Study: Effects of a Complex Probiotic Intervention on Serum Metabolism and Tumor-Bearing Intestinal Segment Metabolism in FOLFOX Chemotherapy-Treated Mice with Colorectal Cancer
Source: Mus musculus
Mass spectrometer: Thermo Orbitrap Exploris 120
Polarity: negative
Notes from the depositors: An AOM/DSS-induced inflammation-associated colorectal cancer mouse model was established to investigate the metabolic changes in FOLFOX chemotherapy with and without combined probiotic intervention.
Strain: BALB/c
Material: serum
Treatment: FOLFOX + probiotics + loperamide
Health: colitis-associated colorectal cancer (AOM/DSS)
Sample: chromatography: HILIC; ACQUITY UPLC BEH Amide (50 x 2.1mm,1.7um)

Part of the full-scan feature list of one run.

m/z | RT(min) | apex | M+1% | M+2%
83.617 | 0.60 | 5.3e5 | - | -
708.495 | 0.60 | 4.9e5 | - | -
694.479 | 0.60 | 4.8e5 | - | -
249.578 | 0.60 | 4.2e5 | - | -
465.356 | 0.60 | 3.6e5 | - | -
858.572 | 0.60 | 2.6e5 | - | -
739.544 | 0.60 | 2.1e5 | - | -
91.066 | 0.61 | 1.6e6 | - | -
626.858 | 0.61 | 8.1e5 | 72 | -
397.330 | 0.61 | 5.0e5 | - | -
339.107 | 0.61 | 4.6e5 | - | -
267.071 | 0.61 | 4.3e5 | - | -
103.040 | 0.61 | 3.7e5 | - | -
91.177 | 0.61 | 3.7e5 | - | -
337.236 | 0.61 | 3.4e5 | - | -
113.026 | 0.61 | 2.4e5 | - | -
799.557 | 0.63 | 1.0e6 | - | -
794.534 | 0.63 | 6.2e5 | - | -
204.145 | 0.63 | 4.8e5 | - | -
241.071 | 0.64 | 2.0e6 | 28 | -
117.070 | 0.64 | 9.7e5 | - | -
770.566 | 0.64 | 9.4e5 | 48 | -
904.587 | 0.64 | 8.2e5 | 48 | -
166.050 | 0.64 | 8.0e5 | - | -
84.723 | 0.64 | 6.5e5 | - | -
145.050 | 0.64 | 5.9e5 | - | -
85.171 | 0.64 | 5.7e5 | - | -
503.313 | 0.64 | 5.3e5 | - | -
876.555 | 0.64 | 5.1e5 | - | -
918.569 | 0.64 | 3.7e5 | - | -
417.175 | 0.64 | 3.2e5 | - | -
239.128 | 0.65 | 2.0e6 | - | -
509.237 | 0.65 | 1.9e6 | 36 | -
271.190 | 0.65 | 1.9e6 | - | -
808.618 | 0.65 | 1.8e6 | - | -
285.206 | 0.65 | 1.8e6 | - | -
906.606 | 0.65 | 1.5e6 | 45 | -
283.190 | 0.65 | 1.4e6 | - | -
507.221 | 0.65 | 1.3e6 | 24 | -
163.025 | 0.65 | 1.2e6 | - | -
266.138 | 0.65 | 1.2e6 | - | -
142.060 | 0.65 | 1.1e6 | - | -
80.951 | 0.65 | 1.1e6 | - | -
920.582 | 0.65 | 1.0e6 | - | -
119.034 | 0.65 | 9.6e5 | - | -
82.504 | 0.65 | 9.2e5 | - | -
147.011 | 0.65 | 8.1e5 | - | -
784.620 | 0.65 | 7.5e5 | - | -
228.159 | 0.65 | 7.4e5 | - | -
77.836 | 0.65 | 7.3e5 | - | -
252.159 | 0.65 | 7.3e5 | - | -
892.553 | 0.65 | 6.9e5 | - | -
696.493 | 0.65 | 6.7e5 | - | -
712.525 | 0.65 | 6.6e5 | - | -
88.064 | 0.65 | 6.4e5 | - | -
80.727 | 0.65 | 5.9e5 | - | -
82.056 | 0.65 | 5.7e5 | - | -
201.112 | 0.65 | 5.6e5 | - | -
473.361 | 0.65 | 5.4e5 | - | -
672.495 | 0.65 | 5.4e5 | - | -
736.489 | 0.65 | 5.2e5 | - | -
81.062 | 0.65 | 5.1e5 | - | -
77.612 | 0.65 | 4.9e5 | - | -
183.102 | 0.65 | 4.9e5 | - | -
254.175 | 0.65 | 4.8e5 | - | -
86.024 | 0.65 | 4.7e5 | - | -
760.487 | 0.65 | 4.7e5 | - | -
834.580 | 0.65 | 4.6e5 | - | -
712.489 | 0.65 | 4.4e5 | - | -
328.235 | 0.65 | 4.3e5 | - | -
810.629 | 0.65 | 4.1e5 | - | -
517.387 | 0.65 | 4.0e5 | - | -
107.050 | 0.65 | 3.8e5 | - | -
483.114 | 0.65 | 3.8e5 | - | -
619.850 | 0.65 | 3.5e5 | - | -
214.144 | 0.65 | 3.3e5 | - | -
297.169 | 0.65 | 3.0e5 | - | -
520.406 | 0.65 | 2.4e5 | - | -
295.226 | 0.65 | 2.3e5 | - | -
287.221 | 0.66 | 1.6e6 | - | -
303.231 | 0.66 | 1.6e6 | 16 | -
101.060 | 0.66 | 1.5e6 | - | -
499.283 | 0.66 | 1.5e6 | 34 | -
860.561 | 0.66 | 1.4e6 | 59 | -
333.206 | 0.66 | 1.4e6 | - | -
253.216 | 0.66 | 1.4e6 | - | -
335.221 | 0.66 | 1.2e6 | - | -
946.562 | 0.66 | 1.2e6 | 57 | -
163.039 | 0.66 | 1.2e6 | - | -
201.149 | 0.66 | 1.2e6 | - | -
287.006 | 0.66 | 1.1e6 | - | -
226.144 | 0.66 | 9.6e5 | - | -
795.544 | 0.66 | 8.8e5 | 56 | -
199.133 | 0.66 | 7.0e5 | - | -
211.097 | 0.66 | 6.5e5 | - | -
521.419 | 0.66 | 6.3e5 | - | -
690.504 | 0.66 | 6.1e5 | - | -
329.232 | 0.66 | 5.9e5 | - | -
879.579 | 0.66 | 5.9e5 | - | -
161.045 | 0.66 | 5.7e5 | - | -
894.564 | 0.66 | 5.5e5 | 55 | -
349.149 | 0.66 | 5.4e5 | - | -
90.950 | 0.66 | 5.4e5 | - | -
251.095 | 0.66 | 5.3e5 | - | -
234.063 | 0.66 | 5.2e5 | - | -
250.144 | 0.66 | 5.1e5 | - | -
309.278 | 0.66 | 4.6e5 | - | -
855.499 | 0.66 | 4.6e5 | - | -
859.531 | 0.66 | 4.6e5 | - | -
857.515 | 0.66 | 4.4e5 | - | -
147.044 | 0.66 | 4.3e5 | - | -
945.630 | 0.66 | 4.3e5 | - | -
233.029 | 0.66 | 4.3e5 | - | -
259.190 | 0.66 | 3.9e5 | - | -
211.133 | 0.66 | 3.9e5 | - | -
938.609 | 0.66 | 3.8e5 | - | -
557.285 | 0.66 | 3.7e5 | - | -
351.056 | 0.66 | 3.4e5 | - | -
852.537 | 0.66 | 3.4e5 | - | -
367.211 | 0.66 | 3.3e5 | - | -
297.242 | 0.66 | 3.3e5 | - | -
112.015 | 0.66 | 3.1e5 | - | -
833.565 | 0.66 | 2.8e5 | - | -
119.976 | 0.67 | 2.0e6 | - | -
237.060 | 0.67 | 1.9e6 | - | -
75.008 | 0.67 | 1.5e6 | - | -
157.086 | 0.67 | 1.2e6 | - | -
119.016 | 0.67 | 7.6e5 | - | -
175.024 | 0.67 | 6.5e5 | - | -
944.588 | 0.67 | 5.6e5 | - | -
245.117 | 0.67 | 4.9e5 | - | -
268.154 | 0.67 | 4.5e5 | - | -
874.574 | 0.67 | 4.2e5 | - | -
311.167 | 0.67 | 4.1e5 | - | -
140.986 | 0.67 | 4.0e5 | - | -
247.071 | 0.67 | 3.6e5 | - | -
83.013 | 0.67 | 3.3e5 | - | -
832.563 | 0.67 | 3.1e5 | - | -
447.167 | 0.67 | 2.9e5 | - | -
339.198 | 0.67 | 2.6e5 | - | -
97.040 | 0.67 | 2.6e5 | - | -
88.004 | 0.67 | 2.5e5 | - | -
759.565 | 0.67 | 2.2e5 | - | -
986.637 | 0.68 | 2.0e6 | 45 | 15
355.087 | 0.68 | 1.8e6 | - | -
103.003 | 0.68 | 1.6e6 | - | -
498.288 | 0.68 | 1.4e6 | - | -
555.271 | 0.68 | 1.4e6 | 27 | -
461.310 | 0.68 | 1.2e6 | 31 | -
299.076 | 0.68 | 1.2e6 | - | -
239.077 | 0.68 | 1.0e6 | - | -
531.271 | 0.68 | 8.8e5 | - | -
994.618 | 0.68 | 8.3e5 | - | -
942.578 | 0.68 | 7.5e5 | - | -
228.027 | 0.68 | 6.0e5 | - | -
405.113 | 0.68 | 6.0e5 | - | -
888.591 | 0.68 | 5.4e5 | - | -
996.632 | 0.68 | 5.0e5 | - | -
970.610 | 0.68 | 4.9e5 | - | -
505.278 | 0.68 | 4.7e5 | - | -
960.627 | 0.68 | 4.6e5 | - | -
481.278 | 0.68 | 4.1e5 | - | -
511.252 | 0.68 | 3.7e5 | - | -
125.060 | 0.68 | 3.5e5 | - | -
189.003 | 0.68 | 3.4e5 | - | -
335.133 | 0.68 | 3.3e5 | - | -
1010.637 | 0.68 | 2.9e5 | - | -
337.149 | 0.69 | 1.2e6 | - | -
761.578 | 0.69 | 1.2e6 | 45 | -
270.170 | 0.69 | 1.2e6 | - | -
483.306 | 0.69 | 1.1e6 | - | -
914.549 | 0.69 | 1.1e6 | 47 | -
1012.655 | 0.69 | 1.0e6 | 46 | -
331.077 | 0.69 | 1.0e6 | - | -
369.299 | 0.69 | 9.9e5 | - | -
265.040 | 0.69 | 9.5e5 | - | -
509.321 | 0.69 | 8.6e5 | - | -
455.140 | 0.69 | 8.3e5 | - | -
155.001 | 0.69 | 8.1e5 | - | -
900.594 | 0.69 | 7.7e5 | - | -
871.687 | 0.69 | 7.6e5 | - | -
184.061 | 0.69 | 6.9e5 | - | -
507.306 | 0.69 | 6.3e5 | - | -
399.183 | 0.69 | 6.2e5 | - | -
926.608 | 0.69 | 6.1e5 | 56 | -
447.204 | 0.69 | 6.0e5 | - | -
387.176 | 0.69 | 5.9e5 | - | -
962.631 | 0.69 | 5.6e5 | 81 | -
349.103 | 0.69 | 5.5e5 | - | -
511.337 | 0.69 | 4.3e5 | - | -
512.268 | 0.69 | 4.1e5 | - | -
401.082 | 0.69 | 3.9e5 | - | -
76.970 | 0.69 | 3.1e5 | - | -
473.267 | 0.69 | 3.0e5 | - | -
930.562 | 0.69 | 2.7e5 | - | -
249.024 | 0.69 | 2.6e5 | - | -
475.283 | 0.69 | 2.5e5 | - | -
856.566 | 0.69 | 2.1e5 | - | -
187.133 | 0.70 | 1.3e6 | - | -
215.013 | 0.70 | 1.0e6 | - | -
309.069 | 0.70 | 5.5e5 | - | -
916.564 | 0.70 | 5.2e5 | - | -
403.159 | 0.70 | 4.1e5 | - | -
186.055 | 0.70 | 4.0e5 | - | -
206.012 | 0.70 | 3.2e5 | - | -
325.043 | 0.70 | 3.0e5 | - | -
958.595 | 0.70 | 2.7e5 | - | -
409.306 | 0.70 | 2.3e5 | - | -
172.957 | 0.71 | 7.6e5 | - | -
191.072 | 0.71 | 5.6e5 | - | -
367.284 | 0.71 | 4.1e5 | - | -
553.300 | 0.71 | 3.8e5 | - | -
247.133 | 0.71 | 3.2e5 | - | -
816.494 | 0.71 | 2.6e5 | - | -
116.928 | 0.72 | 1.2e6 | - | -
375.253 | 0.72 | 7.0e5 | 26 | -
511.303 | 0.72 | 4.0e5 | - | -
151.061 | 0.72 | 3.7e5 | - | -
297.065 | 0.72 | 3.5e5 | - | -
232.924 | 0.72 | 3.4e5 | - | -
267.071 | 0.72 | 3.1e5 | - | -
860.605 | 0.72 | 2.6e5 | 59 | -
250.967 | 0.72 | 2.3e5 | - | -
249.149 | 0.72 | 1.7e5 | - | -
368.082 | 0.72 | 1.6e5 | - | -
180.033 | 0.73 | 8.4e5 | - | -
309.118 | 0.73 | 4.9e5 | - | -
91.055 | 0.73 | 4.8e5 | - | -
135.045 | 0.73 | 2.4e5 | - | -
869.671 | 0.73 | 2.4e5 | - | -
147.946 | 0.73 | 2.2e5 | - | -
315.082 | 0.75 | 1.3e6 | - | -
140.010 | 0.75 | 4.7e5 | - | -
778.534 | 0.75 | 3.6e5 | - | -
313.092 | 0.75 | 3.0e5 | - | -
251.014 | 0.75 | 2.0e5 | - | -
103.956 | 0.75 | 1.1e5 | - | -
751.440 | 0.76 | 5.5e5 | 43 | -
249.062 | 0.76 | 2.4e5 | - | -
754.458 | 0.76 | 1.2e5 | - | -
777.455 | 0.76 | 1.1e5 | - | -
106.041 | 0.76 | 9.7e4 | - | -
261.052 | 0.77 | 8.5e5 | - | -
893.565 | 0.77 | 5.3e5 | 49 | -
920.598 | 0.77 | 4.0e5 | - | -
355.284 | 0.77 | 3.0e5 | - | -
789.574 | 0.77 | 3.0e5 | - | -
537.287 | 0.77 | 2.4e5 | - | -
93.841 | 0.77 | 2.3e5 | - | -
927.567 | 0.77 | 1.8e5 | - | -
350.108 | 0.77 | 1.8e5 | - | -
447.168 | 0.77 | 1.7e5 | - | -
94.065 | 0.77 | 1.2e5 | - | -
93.953 | 0.77 | 1.1e5 | - | -
974.565 | 0.77 | 1.0e5 | - | -
190.035 | 0.78 | 1.3e6 | 8 | -
102.019 | 0.78 | 6.8e5 | - | -
870.578 | 0.78 | 5.9e5 | 70 | -
363.072 | 0.78 | 3.7e5 | - | -
858.580 | 0.78 | 1.7e5 | 57 | -
850.599 | 0.78 | 1.4e5 | - | -
580.362 | 0.78 | 1.3e5 | - | -
868.564 | 0.79 | 7.8e5 | 54 | -
982.597 | 0.79 | 2.1e5 | - | -
942.539 | 0.79 | 2.0e5 | - | -
904.528 | 0.79 | 1.2e5 | - | -
769.555 | 0.79 | 9.6e4 | - | -
174.012 | 0.79 | 8.7e4 | - | -
896.598 | 0.80 | 6.4e5 | 58 | 26
483.271 | 0.80 | 4.9e5 | 32 | -
133.050 | 0.80 | 2.0e5 | - | -
137.035 | 0.80 | 2.0e5 | - | -
753.454 | 0.80 | 1.9e5 | - | -
957.578 | 0.80 | 1.8e5 | - | -
124.971 | 0.80 | 1.6e5 | - | -
932.564 | 0.80 | 1.5e5 | - | -
235.045 | 0.80 | 1.5e5 | - | -
132.867 | 0.80 | 1.3e5 | - | -
779.539 | 0.80 | 1.2e5 | - | -
175.941 | 0.80 | 9.2e4 | - | -
87.012 | 0.81 | 9.3e5 | - | -
287.015 | 0.81 | 6.3e5 | - | -
218.045 | 0.81 | 4.0e5 | - | -
127.001 | 0.81 | 3.6e5 | - | -
445.295 | 0.81 | 2.2e5 | - | -
921.601 | 0.81 | 2.2e5 | - | -
162.939 | 0.81 | 1.7e5 | - | -
315.216 | 0.81 | 1.6e5 | - | -
250.056 | 0.81 | 1.6e5 | - | -
383.290 | 0.81 | 1.4e5 | - | -
929.545 | 0.81 | 1.3e5 | - | -
423.183 | 0.81 | 1.1e5 | - | -
907.534 | 0.81 | 9.9e4 | - | -
234.962 | 0.81 | 9.5e4 | - | -
239.091 | 0.82 | 4.7e5 | - | -
954.559 | 0.82 | 3.3e5 | 62 | -
211.097 | 0.82 | 1.9e5 | - | -
970.535 | 0.82 | 1.7e5 | - | -
972.550 | 0.82 | 1.3e5 | 93 | -
998.569 | 0.82 | 1.2e5 | - | -
213.983 | 0.82 | 1.1e5 | - | -
279.009 | 0.82 | 7.3e4 | - | -
278.051 | 0.83 | 1.9e6 | 12 | -
341.268 | 0.83 | 1.8e6 | - | -
169.011 | 0.83 | 1.7e6 | - | -
280.066 | 0.83 | 1.6e6 | 12 | -
369.227 | 0.83 | 1.0e6 | 17 | -
321.136 | 0.83 | 9.9e5 | - | -
236.004 | 0.83 | 8.7e5 | - | -
171.986 | 0.83 | 6.3e5 | - | -
135.066 | 0.83 | 3.2e5 | - | -
87.014 | 0.83 | 2.7e5 | - | -
375.181 | 0.83 | 2.7e5 | - | -
87.029 | 0.83 | 1.9e5 | - | -
363.250 | 0.83 | 1.7e5 | - | -
417.138 | 0.83 | 1.7e5 | - | -
517.388 | 0.83 | 1.5e5 | - | -
983.600 | 0.83 | 1.3e5 | - | -
157.050 | 0.83 | 1.3e5 | - | -
265.074 | 0.83 | 9.8e4 | - | -
231.076 | 0.83 | 9.6e4 | - | -
432.222 | 0.83 | 7.8e4 | - | -
254.014 | 0.84 | 1.8e6 | - | -
339.253 | 0.84 | 1.3e6 | - | -
173.008 | 0.84 | 1.2e6 | - | -
253.030 | 0.84 | 1.1e6 | - | -
353.232 | 0.84 | 6.3e5 | - | -
184.985 | 0.84 | 3.9e5 | - | -
195.087 | 0.84 | 3.7e5 | - | -
293.050 | 0.84 | 2.7e5 | - | -
143.071 | 0.84 | 2.3e5 | - | -
229.019 | 0.84 | 1.3e5 | - | -
165.019 | 0.84 | 1.2e5 | - | -
897.666 | 0.84 | 1.2e5 | - | -
920.501 | 0.84 | 1.0e5 | - | -
255.046 | 0.86 | 8.6e5 | - | -
174.055 | 0.86 | 5.6e5 | - | -
227.092 | 0.86 | 4.2e5 | - | -
899.681 | 0.86 | 4.2e5 | 48 | -
200.128 | 0.86 | 4.0e5 | - | -
300.986 | 0.86 | 3.4e5 | - | -
325.237 | 0.86 | 3.3e5 | - | -
307.004 | 0.86 | 3.1e5 | - | -
331.190 | 0.86 | 2.9e5 | - | -
187.960 | 0.86 | 2.7e5 | - | -
329.232 | 0.86 | 2.4e5 | - | -
214.978 | 0.86 | 1.3e5 | - | -
170.996 | 0.86 | 1.3e5 | - | -
874.663 | 0.86 | 1.1e5 | - | -
285.009 | 0.86 | 8.9e4 | - | -
99.008 | 0.87 | 1.4e6 | - | -
279.034 | 0.87 | 1.4e6 | 12 | -
212.980 | 0.87 | 1.3e6 | - | -
89.013 | 0.87 | 1.0e6 | - | -
327.253 | 0.87 | 9.7e5 | - | -
892.561 | 0.87 | 9.2e5 | - | -
261.024 | 0.87 | 8.7e5 | 11 | -
319.121 | 0.87 | 6.8e5 | - | -
399.183 | 0.87 | 5.9e5 | - | -
228.159 | 0.87 | 5.2e5 | - | -
272.992 | 0.87 | 4.4e5 | - | -
299.185 | 0.87 | 4.0e5 | - | -
322.977 | 0.87 | 1.7e5 | - | -
144.967 | 0.87 | 1.4e5 | - | -
432.975 | 0.87 | 1.3e5 | - | -
465.357 | 0.87 | 1.3e5 | - | -
344.959 | 0.87 | 1.2e5 | - | -
227.016 | 0.87 | 1.1e5 | - | -
922.609 | 0.87 | 1.1e5 | - | -
257.014 | 0.87 | 1.1e5 | - | -
263.967 | 0.87 | 8.3e4 | - | -
191.019 | 0.88 | 1.9e6 | 8 | -
244.997 | 0.88 | 6.2e5 | - | -
208.028 | 0.88 | 3.0e5 | - | -
290.142 | 0.88 | 2.3e5 | - | -
138.019 | 0.88 | 1.6e5 | - | -
362.076 | 0.88 | 1.3e5 | - | -
790.576 | 0.88 | 1.2e5 | - | -
146.024 | 0.88 | 9.4e4 | - | -
173.118 | 0.89 | 4.6e5 | - | -
259.190 | 0.89 | 4.2e5 | - | -
257.077 | 0.89 | 3.7e5 | - | -
251.077 | 0.89 | 3.5e5 | - | -
417.025 | 0.89 | 3.1e5 | - | -
345.093 | 0.89 | 2.5e5 | - | -
301.092 | 0.89 | 1.8e5 | - | -
361.113 | 0.89 | 1.8e5 | - | -
324.064 | 0.89 | 1.6e5 | - | -
437.073 | 0.89 | 1.1e5 | - | -
106.041 | 0.90 | 2.3e5 | - | -
294.929 | 0.90 | 1.8e5 | - | -
382.959 | 0.90 | 1.8e5 | - | -
407.980 | 0.90 | 1.4e5 | - | -
255.018 | 0.90 | 1.3e5 | - | -
392.006 | 0.90 | 1.3e5 | - | -
619.281 | 0.90 | 1.3e5 | - | -
1039.569 | 0.90 | 1.3e5 | - | -
377.195 | 0.90 | 1.2e5 | - | -
213.011 | 0.90 | 1.2e5 | - | -
948.580 | 0.90 | 1.1e5 | - | -
